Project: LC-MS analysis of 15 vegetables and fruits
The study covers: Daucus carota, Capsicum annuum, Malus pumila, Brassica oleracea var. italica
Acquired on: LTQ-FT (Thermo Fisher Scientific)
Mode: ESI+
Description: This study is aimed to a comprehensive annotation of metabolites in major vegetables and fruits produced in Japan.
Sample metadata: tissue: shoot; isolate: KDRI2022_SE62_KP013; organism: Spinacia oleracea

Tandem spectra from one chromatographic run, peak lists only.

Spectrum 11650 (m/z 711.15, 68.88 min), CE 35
MZ: 260.05,271.08,299.10,329.20,335.10,343.24,344.15,353.02,359.09
rel_int: 52,10,16,11,15,17,118,86,999

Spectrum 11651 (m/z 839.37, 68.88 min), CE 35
MZ: 581.23,658.28,676.37,760.40,761.46,793.18,797.29,803.17,807.22,820.85
rel_int: 106,103,181,999,737,224,156,114,246,495

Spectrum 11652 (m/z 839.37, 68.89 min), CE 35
MZ: 583.28,679.21,696.60,719.94,761.59,763.64,807.30,808.06,812.71,822.10
rel_int: 253,367,747,263,999,549,540,297,708,955

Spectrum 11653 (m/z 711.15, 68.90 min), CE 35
MZ: 260.01,261.12,299.11,335.08,344.02,345.20,353.01,354.05,359.07,360.09
rel_int: 58,12,16,17,99,24,85,13,999,188

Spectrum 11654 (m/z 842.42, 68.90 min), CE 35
MZ: 453.08,471.24,712.95,731.03,749.04,761.09,789.02,807.05,810.18,824.69
rel_int: 302,724,372,999,380,386,340,272,307,952

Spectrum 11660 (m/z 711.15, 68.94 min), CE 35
MZ: 260.05,271.05,299.04,329.12,335.05,343.20,344.12,353.01,359.05
rel_int: 54,11,15,14,16,16,113,86,999

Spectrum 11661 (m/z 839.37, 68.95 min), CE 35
MZ: 658.39,667.37,714.54,746.47,760.43,761.40,793.00,802.64,820.45,821.40
rel_int: 279,194,163,254,781,263,240,220,999,243

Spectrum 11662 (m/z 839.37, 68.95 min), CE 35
MZ: 450.85,607.62,700.21,726.38,761.49,764.17,782.44,820.93,822.16,822.99
rel_int: 101,121,94,156,999,125,136,139,322,113

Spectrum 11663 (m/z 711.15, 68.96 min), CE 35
MZ: 260.05,261.03,299.07,334.99,344.08,345.15,352.99,354.17,359.10,360.13
rel_int: 58,11,14,17,93,26,96,12,999,187

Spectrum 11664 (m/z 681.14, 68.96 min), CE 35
MZ: 259.97,313.01,314.05,329.07,353.07,359.16
rel_int: 29,14,160,999,39,36

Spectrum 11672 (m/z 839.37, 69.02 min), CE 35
MZ: 432.03,467.20,536.59,676.54,745.02,760.66,807.30,820.47,821.19,822.03
rel_int: 183,170,165,243,211,706,432,999,979,276

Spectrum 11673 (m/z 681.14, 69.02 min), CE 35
MZ: 260.05,313.36,314.05,329.04,353.01,359.08
rel_int: 19,13,162,999,27,30

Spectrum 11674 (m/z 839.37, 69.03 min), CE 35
MZ: 441.60,502.49,554.15,569.95,583.19,643.24,761.39,784.66,821.72,822.53
rel_int: 369,363,735,357,438,373,999,430,981,569

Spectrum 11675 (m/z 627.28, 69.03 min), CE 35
MZ: 269.17,287.19,490.12,595.16,609.36
rel_int: 10,23,54,999,15

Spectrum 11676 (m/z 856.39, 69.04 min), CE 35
MZ: 439.02,457.21,670.92,699.14,717.02,747.30,762.79,774.98,792.79,838.48
rel_int: 238,262,153,162,705,72,115,122,999,72

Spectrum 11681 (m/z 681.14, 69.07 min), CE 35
MZ: 260.14,313.07,314.05,329.07,353.09,359.19
rel_int: 19,21,164,999,30,35

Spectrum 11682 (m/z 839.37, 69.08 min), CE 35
MZ: 420.83,458.25,550.22,572.15,677.01,771.44,805.09,808.40,821.41,822.29
rel_int: 399,336,338,314,443,350,372,579,999,425

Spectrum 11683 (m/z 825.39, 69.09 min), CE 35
MZ: 407.38,472.22,604.39,651.03,664.35,727.60,732.14,733.84,740.39,782.34
rel_int: 755,407,453,420,385,372,558,733,570,999

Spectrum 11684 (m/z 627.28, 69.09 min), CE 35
MZ: 269.16,287.21,458.15,490.25,595.16,609.30
rel_int: 17,23,16,61,999,10

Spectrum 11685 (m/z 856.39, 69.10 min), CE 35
MZ: 393.28,421.27,439.18,457.08,671.21,717.00,775.02,792.43,793.09,838.87
rel_int: 227,201,306,380,148,999,436,403,586,202

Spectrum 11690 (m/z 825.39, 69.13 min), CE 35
MZ: 313.60,441.26,471.25,495.28,635.98,731.33,743.68,748.89,781.44,806.85
rel_int: 426,521,579,491,687,439,799,604,999,812

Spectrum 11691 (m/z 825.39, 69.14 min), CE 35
MZ: 282.08,454.91,567.82,695.43,748.22,782.39,783.56,790.40,792.76,808.25
rel_int: 414,448,397,999,307,889,693,400,307,809

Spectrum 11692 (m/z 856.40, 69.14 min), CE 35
MZ: 411.43,421.31,439.37,457.18,671.10,717.12,774.82,792.25,792.90,838.55
rel_int: 167,149,323,620,157,999,405,271,930,209

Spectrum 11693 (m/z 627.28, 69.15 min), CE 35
MZ: 269.05,287.11,458.17,490.25,506.26,567.31,595.18,609.12
rel_int: 12,30,12,70,18,12,999,14

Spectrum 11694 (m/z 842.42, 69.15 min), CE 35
MZ: 283.31,441.18,471.10,713.41,731.00,763.61,805.85,806.55,824.32,825.31
rel_int: 213,205,548,190,999,211,169,183,286,187

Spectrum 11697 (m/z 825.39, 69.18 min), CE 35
MZ: 547.37,568.69,602.96,615.48,719.20,726.56,746.38,777.91,781.26,807.01
rel_int: 274,541,341,256,267,287,512,347,294,999

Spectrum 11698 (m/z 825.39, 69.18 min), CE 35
MZ: 241.11,480.21,491.14,650.39,663.56,737.17,782.14,790.56,807.48,809.10
rel_int: 489,489,579,714,708,902,999,762,951,861

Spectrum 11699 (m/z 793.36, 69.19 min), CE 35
MZ: 393.43,420.97,457.29,530.72,653.52,670.95,717.24,747.15,749.23,775.26
rel_int: 514,263,676,308,620,274,723,899,999,938

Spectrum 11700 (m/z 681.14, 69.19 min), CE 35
MZ: 259.99,313.40,314.10,315.13,329.06,330.04,353.02,354.00,359.08,649.22
rel_int: 36,20,176,73,999,576,49,22,19,26

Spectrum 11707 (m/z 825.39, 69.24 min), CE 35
MZ: 648.97,681.68,687.00,737.52,750.12,781.83,788.62,794.70,807.03,809.32
rel_int: 999,504,340,392,444,318,655,325,803,373

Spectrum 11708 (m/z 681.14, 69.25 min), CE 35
MZ: 260.07,261.09,314.05,315.11,329.02,330.18,353.06,354.13,360.19,649.30
rel_int: 33,18,172,94,999,513,37,27,19,14

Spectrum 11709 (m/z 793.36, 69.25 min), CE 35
MZ: 269.07,457.22,671.32,699.27,717.29,743.75,747.33,767.95,775.21,778.17
rel_int: 372,532,392,403,669,474,835,339,999,357

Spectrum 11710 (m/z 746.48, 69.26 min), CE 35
MZ: 333.05,346.51,563.68,625.17,633.62,660.37,705.15,714.32,728.19,728.79
rel_int: 128,114,118,168,136,96,195,999,590,275

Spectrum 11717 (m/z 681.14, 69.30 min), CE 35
MZ: 260.18,261.06,314.07,315.14,329.12,330.10,335.14,353.05,354.11,360.12
rel_int: 43,21,183,73,999,370,11,47,15,11

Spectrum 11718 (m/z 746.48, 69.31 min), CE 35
MZ: 386.18,525.22,644.41,686.01,700.31,701.88,705.18,714.38,728.28,746.38
rel_int: 103,91,157,130,180,225,136,999,350,104

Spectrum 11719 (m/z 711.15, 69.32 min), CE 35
MZ: 260.05,299.14,329.04,335.14,344.09,353.01,359.20
rel_int: 48,21,13,21,125,87,999

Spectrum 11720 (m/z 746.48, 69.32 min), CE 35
MZ: 423.29,446.14,548.77,585.55,701.07,711.12,715.25,729.10,730.44,731.32
rel_int: 999,189,226,488,216,251,556,508,252,192

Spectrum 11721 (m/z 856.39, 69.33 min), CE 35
MZ: 440.35,458.08,672.00,699.89,717.12,718.19,775.63,793.30,794.17,839.70
rel_int: 246,359,209,384,200,999,339,462,948,226

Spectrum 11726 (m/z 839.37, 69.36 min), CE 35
MZ: 326.38,468.17,677.50,767.44,779.25,789.20,793.01,806.65,820.70,821.45
rel_int: 234,227,320,373,223,783,448,404,999,864

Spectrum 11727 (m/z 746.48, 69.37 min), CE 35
MZ: 250.16,368.12,621.25,625.21,637.56,670.48,700.19,713.80,714.44,728.11
rel_int: 78,98,79,76,88,136,172,110,999,554

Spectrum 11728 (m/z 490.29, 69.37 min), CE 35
MZ: 184.05,472.30
rel_int: 382,999

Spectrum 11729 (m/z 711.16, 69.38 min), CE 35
MZ: 260.02,270.94,299.03,329.09,344.14,353.05,359.11
rel_int: 44,12,13,13,107,81,999

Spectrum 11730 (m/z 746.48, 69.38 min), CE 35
MZ: 423.36,553.42,567.25,585.34,653.28,655.31,700.42,715.28,729.17,733.01
rel_int: 845,325,245,966,226,348,260,999,650,679

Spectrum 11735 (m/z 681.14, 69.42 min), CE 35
MZ: 260.09,299.18,313.17,314.05,329.04,335.07,353.11
rel_int: 46,13,20,159,999,12,43

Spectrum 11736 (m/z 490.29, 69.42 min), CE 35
MZ: 184.05,472.30
rel_int: 331,999

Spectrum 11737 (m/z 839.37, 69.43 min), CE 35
MZ: 449.34,487.29,490.37,624.14,741.51,760.84,803.25,805.63,809.21,820.91
rel_int: 524,442,360,582,570,397,560,594,570,999

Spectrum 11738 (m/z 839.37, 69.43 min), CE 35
MZ: 626.34,634.93,670.49,727.88,761.46,764.28,772.05,794.39,821.14,825.99
rel_int: 310,999,301,521,448,708,375,294,459,315

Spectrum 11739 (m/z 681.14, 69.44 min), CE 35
MZ: 260.00,261.05,314.11,315.06,316.10,329.07,330.07,331.12,354.07,355.11
rel_int: 52,45,169,139,84,999,926,649,43,36

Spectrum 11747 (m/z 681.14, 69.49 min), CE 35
MZ: 260.06,299.09,313.07,314.04,329.04,353.11
rel_int: 53,12,14,170,999,46

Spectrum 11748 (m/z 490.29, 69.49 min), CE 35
MZ: 183.98,472.32
rel_int: 393,999

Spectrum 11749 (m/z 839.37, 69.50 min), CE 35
MZ: 339.41,589.35,639.44,648.20,719.10,729.22,763.32,779.36,793.21,821.23
rel_int: 343,448,414,343,385,791,486,694,685,999

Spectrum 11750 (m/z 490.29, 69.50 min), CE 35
MZ: 183.97,185.04,472.57,473.34
rel_int: 363,91,293,999

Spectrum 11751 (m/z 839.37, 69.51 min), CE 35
MZ: 486.88,580.19,622.24,636.24,677.63,739.45,742.07,761.48,805.30,822.34
rel_int: 942,366,336,384,999,339,950,394,588,815

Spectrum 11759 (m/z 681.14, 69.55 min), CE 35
MZ: 260.02,313.18,314.12,329.08,334.99,353.06
rel_int: 51,14,151,999,12,46

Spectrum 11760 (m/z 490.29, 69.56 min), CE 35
MZ: 183.97,185.05,472.31,473.33
rel_int: 383,68,275,999

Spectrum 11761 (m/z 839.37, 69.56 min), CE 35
MZ: 547.22,591.71,673.48,773.32,775.97,787.75,794.27,807.98,821.70,824.45
rel_int: 427,266,185,298,544,415,208,313,999,550

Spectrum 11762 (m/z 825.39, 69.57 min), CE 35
MZ: 540.51,614.13,646.16,666.45,720.16,779.92,790.53,807.51,808.50,816.37
rel_int: 356,416,256,271,244,336,216,999,714,262

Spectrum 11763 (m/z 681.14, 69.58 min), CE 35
MZ: 260.06,261.06,314.05,315.11,316.08,329.08,330.08,331.05,352.86,354.03
rel_int: 64,46,210,173,101,999,981,466,53,50

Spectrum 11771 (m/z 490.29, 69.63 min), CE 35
MZ: 183.99,184.96,472.29,473.29
rel_int: 530,95,669,999

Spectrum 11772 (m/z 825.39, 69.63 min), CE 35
MZ: 558.15,636.69,651.91,694.72,749.89,779.14,799.90,806.49,808.80,809.67
rel_int: 550,999,591,613,499,499,829,568,492,947

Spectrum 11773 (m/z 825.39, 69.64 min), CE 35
MZ: 365.18,465.39,581.18,650.74,714.42,719.29,782.22,806.16,807.14,808.24
rel_int: 573,650,597,946,445,457,829,793,999,553

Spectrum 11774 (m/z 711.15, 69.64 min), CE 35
MZ: 260.11,271.20,329.29,335.06,343.29,344.20,353.03,359.09,679.00,693.35
rel_int: 57,11,12,12,16,110,103,999,10,15

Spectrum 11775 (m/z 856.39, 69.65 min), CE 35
MZ: 421.23,439.26,457.10,699.03,717.01,747.19,774.99,792.82,837.98,838.79
rel_int: 184,348,312,144,979,182,312,999,298,163

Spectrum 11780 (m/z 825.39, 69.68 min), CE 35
MZ: 304.40,566.69,574.47,579.28,630.77,663.29,741.12,753.08,788.99,807.05
rel_int: 197,328,180,684,249,301,233,205,388,999

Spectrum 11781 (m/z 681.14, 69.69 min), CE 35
MZ: 259.99,261.05,313.11,314.00,315.11,329.06,330.07,334.91,353.05,354.00
rel_int: 49,20,16,148,61,999,359,15,47,20

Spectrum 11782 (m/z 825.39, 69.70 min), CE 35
MZ: 293.28,419.24,511.17,649.10,694.21,705.61,731.82,736.21,794.18,807.92
rel_int: 885,484,694,694,596,501,752,999,726,920

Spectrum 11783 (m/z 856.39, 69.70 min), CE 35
MZ: 421.26,438.70,439.43,456.89,698.99,716.92,749.03,774.87,793.05,838.42
rel_int: 129,116,168,94,125,999,99,252,460,157

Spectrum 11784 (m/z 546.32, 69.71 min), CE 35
MZ: 289.30,319.30,337.28,351.31,380.15,387.28,405.29,485.31,503.30,528.26
rel_int: 20,46,25,19,26,34,999,23,33,126

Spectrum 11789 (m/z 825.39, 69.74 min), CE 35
MZ: 452.26,471.54,735.21,752.45,756.72,767.95,793.31,800.67,802.96,806.59
rel_int: 507,424,401,999,374,407,675,595,684,807

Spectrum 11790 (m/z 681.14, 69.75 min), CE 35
MZ: 260.11,260.99,299.06,314.05,315.10,329.11,330.18,353.02,354.08,359.12
rel_int: 53,14,16,204,85,999,434,46,12,12

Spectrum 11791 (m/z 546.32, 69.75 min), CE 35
MZ: 210.06,319.31,337.22,351.32,380.20,387.29,405.26,448.39,485.32,528.31
rel_int: 20,28,22,20,21,21,999,28,26,100

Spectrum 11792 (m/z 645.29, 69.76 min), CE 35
MZ: 373.22,434.33,490.18,508.25,522.18,523.33,556.26,595.23,613.18,627.17
rel_int: 75,88,38,171,999,30,40,33,185,108

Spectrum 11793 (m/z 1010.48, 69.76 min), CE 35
MZ: 674.55,680.58,719.00,829.76,830.77,848.40,947.75,992.08
rel_int: 126,241,153,416,176,949,139,999

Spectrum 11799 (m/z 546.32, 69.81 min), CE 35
MZ: 293.20,319.25,337.26,380.27,387.31,405.27,448.44,485.28,503.24,528.29
rel_int: 13,23,25,25,26,999,19,19,45,107

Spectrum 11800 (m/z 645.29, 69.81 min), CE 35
MZ: 373.17,434.20,490.14,496.03,508.19,522.15,524.20,556.30,613.23,627.07
rel_int: 51,75,44,45,209,999,40,26,131,95

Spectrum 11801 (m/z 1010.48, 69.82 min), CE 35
MZ: 639.83,653.17,662.14,668.54,673.62,686.28,699.32,784.60,946.56,948.60
rel_int: 481,306,685,607,258,727,999,398,677,417

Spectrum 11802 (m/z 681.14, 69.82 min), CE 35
MZ: 260.09,261.04,314.01,315.01,329.05,330.13,353.04,354.06,359.09,360.29
rel_int: 47,17,176,60,999,563,65,16,19,15

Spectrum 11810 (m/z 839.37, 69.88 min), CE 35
MZ: 338.35,567.36,697.31,731.34,763.28,769.59,803.42,807.08,821.43,822.52
rel_int: 264,244,285,448,408,409,226,268,999,430

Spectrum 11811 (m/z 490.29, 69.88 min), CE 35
MZ: 184.01,472.32
rel_int: 333,999

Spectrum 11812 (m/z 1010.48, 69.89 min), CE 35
MZ: 729.00,837.94,847.90,884.31,932.12,942.32,958.82,980.43,991.89,993.19
rel_int: 404,764,217,387,378,241,794,639,277,999

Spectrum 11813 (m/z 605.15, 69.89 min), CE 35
MZ: 345.05
rel_int: 999

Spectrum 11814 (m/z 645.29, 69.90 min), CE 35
MZ: 373.16,434.38,490.05,496.13,506.25,508.18,522.14,595.17,613.17,627.38
rel_int: 52,44,48,34,28,180,999,33,184,111

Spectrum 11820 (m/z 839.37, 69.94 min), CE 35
MZ: 463.16,523.46,663.40,677.50,745.50,756.29,781.21,807.48,812.00,814.36
rel_int: 613,659,477,650,524,797,639,828,944,999

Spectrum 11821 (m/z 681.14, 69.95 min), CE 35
MZ: 259.99,299.01,314.12,329.06,353.10,359.19
rel_int: 36,15,156,999,48,32

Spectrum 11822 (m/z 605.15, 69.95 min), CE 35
MZ: 330.16,345.09
rel_int: 11,999

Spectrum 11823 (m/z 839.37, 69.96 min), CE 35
MZ: 487.44,598.22,609.50,679.02,701.31,747.30,793.94,811.79,821.47,822.84
rel_int: 458,500,620,712,404,999,932,598,758,754

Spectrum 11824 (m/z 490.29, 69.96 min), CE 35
MZ: 183.99,460.54,462.60,472.31
rel_int: 378,11,14,999

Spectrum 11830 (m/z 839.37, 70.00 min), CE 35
MZ: 369.42,507.40,572.99,666.66,680.58,703.19,729.12,807.19,820.37,821.34
rel_int: 379,442,456,494,317,302,600,999,376,919

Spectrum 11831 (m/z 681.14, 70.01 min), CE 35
MZ: 260.07,313.00,314.05,329.14,353.02,359.17
rel_int: 31,13,157,999,41,25

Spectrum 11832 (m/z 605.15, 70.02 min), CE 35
MZ: 345.06
rel_int: 999

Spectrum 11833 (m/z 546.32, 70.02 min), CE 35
MZ: 319.26,351.38,380.28,405.31,406.28,448.22,503.09,504.37,528.32,529.29
rel_int: 31,31,31,680,999,33,33,33,138,122

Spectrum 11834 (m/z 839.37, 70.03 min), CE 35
MZ: 246.26,319.53,539.35,631.49,659.58,747.07,760.57,761.70,771.54,776.43
rel_int: 636,676,441,673,999,565,479,525,759,443

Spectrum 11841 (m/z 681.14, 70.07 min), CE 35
MZ: 260.14,299.09,313.03,314.07,329.06,353.09,359.13,662.49,663.48
rel_int: 27,15,11,173,999,38,35,14,13

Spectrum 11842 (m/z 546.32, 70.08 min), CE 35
MZ: 380.22,388.40,405.27,406.28,449.45,486.38,503.15,504.20,528.31,529.41
rel_int: 35,24,547,999,32,25,36,41,124,133

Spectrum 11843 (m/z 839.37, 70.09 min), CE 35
MZ: 423.63,614.65,619.09,703.45,705.88,745.41,756.30,786.45,821.17,822.54
rel_int: 464,324,230,497,243,251,999,218,320,701

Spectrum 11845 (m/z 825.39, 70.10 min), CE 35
MZ: 283.23,360.15,437.30,455.19,664.03,712.20,781.47,794.42,807.33,808.38
rel_int: 300,372,341,356,980,344,343,234,246,999

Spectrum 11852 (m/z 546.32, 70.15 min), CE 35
MZ: 289.23,319.33,337.24,380.15,387.30,405.28,448.41,485.26,503.26,528.21
rel_int: 14,27,22,28,36,999,21,30,37,122

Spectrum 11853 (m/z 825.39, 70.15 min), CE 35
MZ: 662.12,663.62,692.31,703.20,708.23,735.09,779.36,789.17,807.55,808.80
rel_int: 385,659,509,416,309,461,415,999,795,726

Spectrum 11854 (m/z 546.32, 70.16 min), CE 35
MZ: 320.24,380.20,388.42,405.29,406.28,448.34,503.30,504.25,528.32,529.34
rel_int: 29,28,30,760,999,37,37,37,142,129

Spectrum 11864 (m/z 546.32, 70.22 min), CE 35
MZ: 319.34,331.28,337.29,380.29,387.25,405.29,448.43,485.35,503.28,528.23
rel_int: 26,15,25,31,28,999,20,40,35,144

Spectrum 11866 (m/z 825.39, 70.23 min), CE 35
MZ: 520.85,521.81,573.06,628.68,668.95,718.00,735.02,789.16,792.93,807.12
rel_int: 181,135,166,245,142,328,197,260,162,999

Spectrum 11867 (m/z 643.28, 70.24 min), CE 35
MZ: 257.13,379.08,411.15,520.24,567.05,593.28,607.27,611.19,625.22,626.17
rel_int: 47,81,245,60,80,263,117,699,999,151

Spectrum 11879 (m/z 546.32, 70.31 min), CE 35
MZ: 289.31,319.25,337.32,380.21,387.36,405.26,448.41,485.24,503.23,528.23
rel_int: 17,22,29,27,24,999,21,56,46,156

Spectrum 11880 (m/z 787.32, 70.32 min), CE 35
MZ: 565.33,625.29,769.29
rel_int: 12,999,14

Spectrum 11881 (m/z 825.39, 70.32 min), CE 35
MZ: 453.33,520.93,569.18,663.16,762.18,766.07,789.43,793.25,806.86,808.23
rel_int: 625,791,634,474,470,578,513,999,853,428

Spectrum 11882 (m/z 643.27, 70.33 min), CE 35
MZ: 379.09,385.18,411.18,567.28,584.26,593.22,607.19,611.28,625.27,626.33
rel_int: 74,39,133,45,35,236,150,674,999,94

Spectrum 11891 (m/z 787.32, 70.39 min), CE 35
MZ: 565.33,625.25,769.19
rel_int: 12,999,12

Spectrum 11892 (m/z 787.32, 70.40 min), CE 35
MZ: 565.34,625.30,626.29,769.21,770.36
rel_int: 17,999,879,21,10

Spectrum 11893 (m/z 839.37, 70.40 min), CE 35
MZ: 291.04,485.30,544.94,567.29,644.53,667.85,676.33,757.85,820.49,823.59
rel_int: 246,426,195,400,188,323,652,242,999,358

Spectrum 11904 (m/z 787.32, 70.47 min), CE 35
MZ: 565.32,625.30,769.36
rel_int: 12,999,13

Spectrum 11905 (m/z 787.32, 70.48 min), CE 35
MZ: 565.28,625.32,626.30,769.32
rel_int: 12,999,534,15

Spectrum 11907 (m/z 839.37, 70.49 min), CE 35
MZ: 627.43,641.16,675.74,760.26,761.73,779.45,793.58,805.86,820.37,821.34
rel_int: 381,340,357,489,340,792,689,314,887,999

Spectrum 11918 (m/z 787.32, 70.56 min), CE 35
MZ: 625.32,626.29,769.36
rel_int: 999,566,14

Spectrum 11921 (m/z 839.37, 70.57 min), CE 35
MZ: 517.41,538.35,640.21,701.66,707.49,725.55,760.60,807.33,820.36,821.43
rel_int: 247,185,185,281,276,277,999,266,935,617

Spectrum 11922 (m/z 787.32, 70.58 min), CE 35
MZ: 566.54,567.40,625.31,626.30,627.41,770.52,771.39
rel_int: 15,13,172,519,999,17,20

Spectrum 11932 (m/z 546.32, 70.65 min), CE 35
MZ: 331.25,337.20,351.20,362.11,380.19,405.27,448.36,485.28,503.22,528.22
rel_int: 30,37,28,71,65,999,42,477,191,729

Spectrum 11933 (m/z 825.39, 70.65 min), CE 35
MZ: 528.46,587.46,663.33,688.68,748.99,749.64,753.36,789.55,806.75,807.60
rel_int: 136,185,313,304,691,207,115,140,999,250

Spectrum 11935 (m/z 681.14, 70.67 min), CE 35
MZ: 243.02,260.03,314.07,329.04,353.06,359.05,648.28,649.27,662.39,663.39
rel_int: 13,42,206,999,47,44,10,12,19,24
